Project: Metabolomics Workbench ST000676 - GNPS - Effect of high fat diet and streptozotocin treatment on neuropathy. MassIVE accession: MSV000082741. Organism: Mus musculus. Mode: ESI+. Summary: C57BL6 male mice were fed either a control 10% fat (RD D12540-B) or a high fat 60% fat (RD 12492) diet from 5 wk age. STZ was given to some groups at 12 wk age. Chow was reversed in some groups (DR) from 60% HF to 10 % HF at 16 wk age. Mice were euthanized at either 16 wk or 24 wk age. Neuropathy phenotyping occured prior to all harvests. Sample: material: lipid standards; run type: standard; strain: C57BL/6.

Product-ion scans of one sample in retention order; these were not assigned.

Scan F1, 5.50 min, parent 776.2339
# peak_mz, Rel. Int.
207.0307, 1
223.0631, 5
266.9983, 4
281.0513, 13
297.0821, 5
341.0187, 11
355.0703, 31
371.1015, 36
389.1119, 3
415.0377, 2
429.0890, 18
445.1191, 22
503.1047, 15
519.1394, 5
741.1926, 16
776.2321, 100

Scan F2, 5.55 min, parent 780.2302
# peak_mz, Rel. Int.
283.0484, 4
343.0147, 4
355.0714, 3
356.0706, 4
357.0644, 10
358.0705, 3
359.0690, 5
371.1040, 5
372.1036, 4
373.0993, 12
374.1055, 4
375.0966, 4
431.0857, 6
432.0849, 3
433.0832, 3
447.1129, 6
448.1132, 3
449.1149, 4
507.0973, 3
523.1318, 3
745.1908, 13
780.2293, 100

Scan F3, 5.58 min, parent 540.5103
# peak_mz, Rel. Int.
59.0621, 18
253.1007, 3
285.1492, 2
301.1477, 1
464.4453, 1
481.2727, 3
540.5081, 100

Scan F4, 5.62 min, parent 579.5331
# peak_mz, Rel. Int.
301.1407, 100
579.5342, 30

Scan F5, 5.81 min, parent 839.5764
# peak_mz, Rel. Int.
579.5344, 100
822.5513, 13
839.5782, 24

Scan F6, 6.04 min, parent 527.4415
# peak_mz, Rel. Int.
59.0628, 21
133.0860, 1
137.0696, 2
414.2718, 6
491.2184, 1
510.4026, 5
518.8859, 2
527.4380, 100

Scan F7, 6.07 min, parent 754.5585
# peak_mz, Rel. Int.
565.5183, 100
737.5339, 11
754.5613, 24

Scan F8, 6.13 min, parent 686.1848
# peak_mz, Rel. Int.
207.0317, 3
223.0630, 10
266.9981, 4
279.1584, 3
281.0501, 19
297.0818, 9
341.0197, 3
355.0688, 54
371.1009, 32
373.0826, 4
391.2812, 6
429.0883, 12
669.1705, 2
686.1807, 100

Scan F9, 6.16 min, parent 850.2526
# peak_mz, Rel. Int.
221.0840, 1
223.0636, 3
266.9987, 3
281.0501, 9
297.0830, 3
341.0178, 9
355.0699, 36
371.1015, 30
415.0359, 2
429.0885, 15
445.1199, 20
463.1310, 1
503.1046, 6
519.1390, 4
577.1239, 3
815.2145, 17
850.2509, 100

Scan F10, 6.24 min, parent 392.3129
# peak_mz, Rel. Int.
71.0873, 3
113.1323, 3
149.0230, 100
150.0261, 49
167.0332, 13
168.0370, 7
279.1576, 5
280.1611, 10

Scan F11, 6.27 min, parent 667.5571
# peak_mz, Rel. Int.
59.0636, 7
667.5614, 100

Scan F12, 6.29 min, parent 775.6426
# peak_mz, Rel. Int.
184.0727, 19
717.5901, 100
775.6426, 19

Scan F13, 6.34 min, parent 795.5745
# peak_mz, Rel. Int.
262.0499, 41
579.5309, 100
778.5579, 20

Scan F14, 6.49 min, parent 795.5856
# peak_mz, Rel. Int.
579.5339, 100
778.5555, 23
795.5818, 23

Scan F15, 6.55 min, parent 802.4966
# peak_mz, Rel. Int.
223.9718, 2
413.2647, 1
445.2033, 12
532.2342, 19
715.4598, 41
802.4934, 100

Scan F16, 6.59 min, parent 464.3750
# peak_mz, Rel. Int.
74.0977, 54
117.0670, 2
165.0363, 2
417.3153, 7
429.0926, 4
429.1414, 3
431.0982, 2
447.1202, 9
447.2665, 9
447.3645, 6
464.3779, 100

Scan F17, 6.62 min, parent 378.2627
# peak_mz, Rel. Int.
55.0607, 3
83.0875, 4
100.1122, 100
113.1294, 3
162.9483, 4
257.9623, 20
279.0892, 9
297.0074, 5
325.2694, 6
343.2509, 6
348.7418, 4
361.3007, 8
378.2628, 76

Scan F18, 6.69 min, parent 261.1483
# peak_mz, Rel. Int.
98.9748, 78
139.9905, 28
141.0395, 28
158.9974, 100
159.9943, 40
160.0363, 85
201.0624, 79

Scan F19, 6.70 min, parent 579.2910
# peak_mz, Rel. Int.
301.1395, 100
579.2923, 23

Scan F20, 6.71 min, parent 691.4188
# peak_mz, Rel. Int.
301.1398, 30
413.2644, 100
691.4191, 39

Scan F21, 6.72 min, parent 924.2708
# peak_mz, Rel. Int.
221.0823, 1
223.0628, 2
266.9988, 2
281.0511, 6
297.0831, 2
341.0186, 8
355.0704, 25
371.1011, 27
415.0369, 1
429.0884, 23
445.1208, 18
503.1058, 4
519.1357, 4
577.1285, 1
593.1558, 1
651.1476, 2
667.1755, 1
873.2037, 1
889.2327, 18
921.3093, 1
924.2705, 100

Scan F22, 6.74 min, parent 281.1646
# peak_mz, Rel. Int.
122.0324, 3
149.0223, 51
150.0260, 71
151.0273, 100
205.0869, 4
206.0879, 7
207.0914, 18
281.1647, 27

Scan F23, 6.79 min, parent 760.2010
# peak_mz, Rel. Int.
207.0311, 1
223.0658, 5
266.9955, 4
281.0481, 8
297.0809, 4
341.0191, 4
355.0695, 28
371.0999, 32
429.0901, 8
445.1168, 4
521.1252, 1
760.2003, 100

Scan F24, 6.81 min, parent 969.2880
# peak_mz, Rel. Int.
59.0621, 2
59.0662, 2
371.1052, 1
743.4361, 3
884.3838, 1
909.4601, 17
969.2828, 100

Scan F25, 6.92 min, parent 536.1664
# peak_mz, Rel. Int.
147.0674, 12
221.0852, 9
248.9913, 3
281.0501, 60
299.0604, 2
326.9658, 9
326.9775, 2
341.0087, 6
341.0320, 3
415.0189, 8
415.0432, 22
431.7828, 5
475.7972, 4
503.1179, 58
519.1294, 16
519.1495, 9
536.1652, 100

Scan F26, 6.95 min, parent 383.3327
# peak_mz, Rel. Int.
301.1405, 77
383.3299, 100

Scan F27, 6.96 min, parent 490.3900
# peak_mz, Rel. Int.
88.1154, 5
100.1131, 50
307.1676, 7
318.1168, 2
357.1443, 2
429.9516, 4
430.0130, 4
455.3409, 2
473.2966, 4
490.3893, 100

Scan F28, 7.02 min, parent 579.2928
# peak_mz, Rel. Int.
301.1407, 100
579.2930, 23

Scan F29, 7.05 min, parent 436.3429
# peak_mz, Rel. Int.
71.0865, 3
149.0212, 24
149.0316, 12
167.0317, 11
261.0380, 2
261.1511, 3
279.1501, 2
279.1605, 4
377.1196, 2
377.1360, 5
383.3325, 3
391.2825, 51
419.3086, 6
419.3307, 3
436.3429, 100

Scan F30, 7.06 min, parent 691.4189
# peak_mz, Rel. Int.
301.1423, 26
413.2664, 100
691.4205, 28

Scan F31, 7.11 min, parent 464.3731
# peak_mz, Rel. Int.
74.0979, 88
149.0290, 3
315.0157, 4
341.0124, 5
419.3174, 7
429.0817, 3
445.9708, 3
447.1227, 4
464.3757, 100

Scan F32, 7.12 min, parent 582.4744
# peak_mz, Rel. Int.
137.0958, 4
165.0898, 57
193.0880, 18
211.0958, 30
282.2782, 2
299.3021, 2
302.1387, 6
302.1523, 3
303.1436, 4
311.2717, 6
339.2892, 5
452.3382, 4
453.3517, 7
463.3809, 69
537.5349, 31
537.5454, 5
537.5566, 3
547.4813, 8
582.4737, 100

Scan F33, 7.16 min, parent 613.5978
# peak_mz, Rel. Int.
57.0720, 1
59.0630, 13
60.0613, 2
167.0338, 2
263.2397, 3
264.2585, 1
265.2794, 3
281.2492, 2
335.1272, 4
438.3334, 3
488.0564, 2
536.5117, 3
536.5410, 3
554.5444, 3
554.5632, 3
578.4976, 1
578.5218, 8
596.5380, 2
613.5989, 100

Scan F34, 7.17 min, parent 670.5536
# peak_mz, Rel. Int.
118.0852, 7
118.1220, 3
119.0272, 100
264.2631, 13
282.2774, 8
517.5028, 11
534.5194, 11
535.5312, 25
553.5466, 4
574.5208, 4
574.5394, 11
634.5161, 16
635.4852, 4
670.5454, 89

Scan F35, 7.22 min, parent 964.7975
# peak_mz, Rel. Int.
413.2650, 18
574.5173, 100
964.7925, 64

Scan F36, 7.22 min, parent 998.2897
# peak_mz, Rel. Int.
221.0850, 1
223.0627, 1
266.9983, 1
281.0508, 5
297.0822, 1
341.0182, 5
355.0702, 16
371.1016, 19
415.0361, 1
429.0882, 14
445.1188, 12
503.1070, 8
519.1412, 3
593.1584, 1
741.1967, 1
963.2493, 14
998.2894, 100

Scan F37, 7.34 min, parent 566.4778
# peak_mz, Rel. Int.
57.0716, 5
149.0974, 5
167.1065, 3
195.1012, 27
213.1142, 8
278.2799, 3
419.3858, 7
447.3814, 5
465.3971, 100
505.4685, 14
548.5165, 8
549.4589, 47
566.4833, 80

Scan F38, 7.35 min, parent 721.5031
# peak_mz, Rel. Int.
579.5350, 12
580.5383, 100

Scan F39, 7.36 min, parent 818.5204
# peak_mz, Rel. Int.
445.2076, 4
715.4547, 13
758.4984, 100
818.5234, 41

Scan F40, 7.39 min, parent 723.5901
# peak_mz, Rel. Int.
580.5362, 27
581.5420, 22
582.5444, 100

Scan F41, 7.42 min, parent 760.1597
# peak_mz, Rel. Int.
161.9712, 12
179.9809, 4
184.0717, 100
227.2209, 10
281.0377, 43
283.0525, 5
355.0639, 30
371.1052, 12
492.3351, 32
503.1164, 22
579.5432, 100
603.8942, 63
739.0448, 35
760.1679, 44

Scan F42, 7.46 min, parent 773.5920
# peak_mz, Rel. Int.
184.0740, 11
601.5166, 6
725.5122, 13
762.5992, 100
763.6042, 5
773.5894, 17

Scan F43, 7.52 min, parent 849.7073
# peak_mz, Rel. Int.
184.0714, 8
762.6010, 100
849.6968, 13

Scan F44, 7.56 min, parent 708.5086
# peak_mz, Rel. Int.
439.2025, 2
495.2656, 10
551.3286, 13
607.3904, 22
663.4512, 54
708.5090, 100

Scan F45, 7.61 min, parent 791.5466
# peak_mz, Rel. Int.
87.0562, 6
128.1159, 1
129.1018, 28
129.1374, 1
664.4701, 1
685.4355, 19
731.3884, 1
791.5504, 100

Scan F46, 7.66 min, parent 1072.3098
# peak_mz, Rel. Int.
221.0846, 1
223.0625, 1
266.9995, 1
281.0513, 3
297.0839, 1
341.0190, 3
355.0713, 12
371.1022, 12
415.0353, 1
429.0886, 9
445.1185, 10
503.1090, 5
519.1396, 2
577.1296, 1
664.4542, 1
799.1846, 1
815.2183, 1
1021.2494, 1
1037.2697, 13
1072.3105, 100

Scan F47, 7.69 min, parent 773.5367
# peak_mz, Rel. Int.
111.0918, 28
184.0719, 3
685.4418, 1
715.4468, 1
762.5977, 11
773.5377, 100

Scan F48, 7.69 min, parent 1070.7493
# peak_mz, Rel. Int.
551.3210, 5
607.3891, 8
663.4506, 100
680.4753, 44
1070.7540, 36

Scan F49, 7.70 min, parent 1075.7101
# peak_mz, Rel. Int.
413.2638, 12
685.4332, 78
1075.7032, 100

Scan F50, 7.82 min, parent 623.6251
# peak_mz, Rel. Int.
59.0620, 8
88.1144, 3
623.6315, 100

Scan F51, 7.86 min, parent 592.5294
# peak_mz, Rel. Int.
322.2673, 100
322.2839, 100

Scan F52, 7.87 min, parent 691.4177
# peak_mz, Rel. Int.
301.1403, 32
413.2650, 100
691.4195, 33

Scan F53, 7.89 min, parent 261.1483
# peak_mz, Rel. Int.
98.9751, 100
99.9768, 18
99.9839, 24
140.0063, 17
140.9858, 4
141.0081, 26
141.0352, 39
142.0419, 4
158.9979, 5
159.0316, 61
160.0381, 19
201.0288, 26
219.9614, 11
226.1756, 50
243.1397, 6

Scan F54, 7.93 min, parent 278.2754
# peak_mz, Rel. Int.
98.9756, 21
149.0223, 100
158.0121, 42
205.0847, 47
218.0337, 4
218.0687, 9
237.0960, 3
243.1173, 12
261.1224, 11
261.2375, 13

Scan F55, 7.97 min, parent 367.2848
# peak_mz, Rel. Int.
88.1127, 100
89.1164, 40
322.3102, 3

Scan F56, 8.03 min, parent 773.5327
# peak_mz, Rel. Int.
111.0919, 23
383.2238, 1
413.2657, 4
503.1731, 9
579.5269, 2
773.5323, 100

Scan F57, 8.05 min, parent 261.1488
# peak_mz, Rel. Int.
98.9759, 100
99.9786, 13
139.9977, 19
158.9945, 44
159.0333, 15
159.9994, 10
160.0084, 15
160.0343, 10
201.0605, 28
220.0563, 19

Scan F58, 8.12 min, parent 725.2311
# peak_mz, Rel. Int.
59.0620, 34
335.1236, 41
664.4378, 100
665.5148, 29

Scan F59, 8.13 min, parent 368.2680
# peak_mz, Rel. Int.
88.1136, 100
89.1147, 48
90.1187, 10
199.9697, 5
247.8850, 7
323.3176, 6
333.2833, 6
351.2542, 4

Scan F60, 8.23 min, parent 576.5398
# peak_mz, Rel. Int.
149.0232, 49
149.0384, 7
150.0311, 39
151.0313, 21
205.0877, 37
206.0841, 10
206.0913, 8
206.0997, 21
207.0858, 21
279.1579, 24
280.1636, 100
281.1663, 40
413.2780, 24
559.3679, 14
559.3895, 7

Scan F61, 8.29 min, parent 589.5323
# peak_mz, Rel. Int.
59.0638, 21
589.5260, 100

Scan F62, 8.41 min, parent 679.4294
# peak_mz, Rel. Int.
399.1185, 7
455.1774, 9
511.2407, 76
567.2900, 10
567.3163, 16
567.3472, 3
581.5107, 5
581.5459, 10
619.2154, 5
623.3549, 15
623.3777, 26
662.4660, 7
663.4235, 2
663.4562, 4
677.3347, 3
679.4379, 100

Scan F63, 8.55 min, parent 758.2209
# peak_mz, Rel. Int.
147.0650, 1
207.0318, 1
221.0835, 2
266.9999, 1
281.0505, 13
295.1029, 1
326.9662, 1
341.0180, 5
355.0700, 4
415.0365, 4
429.0858, 8
503.1075, 11
741.1953, 1
755.8044, 1
758.2216, 100
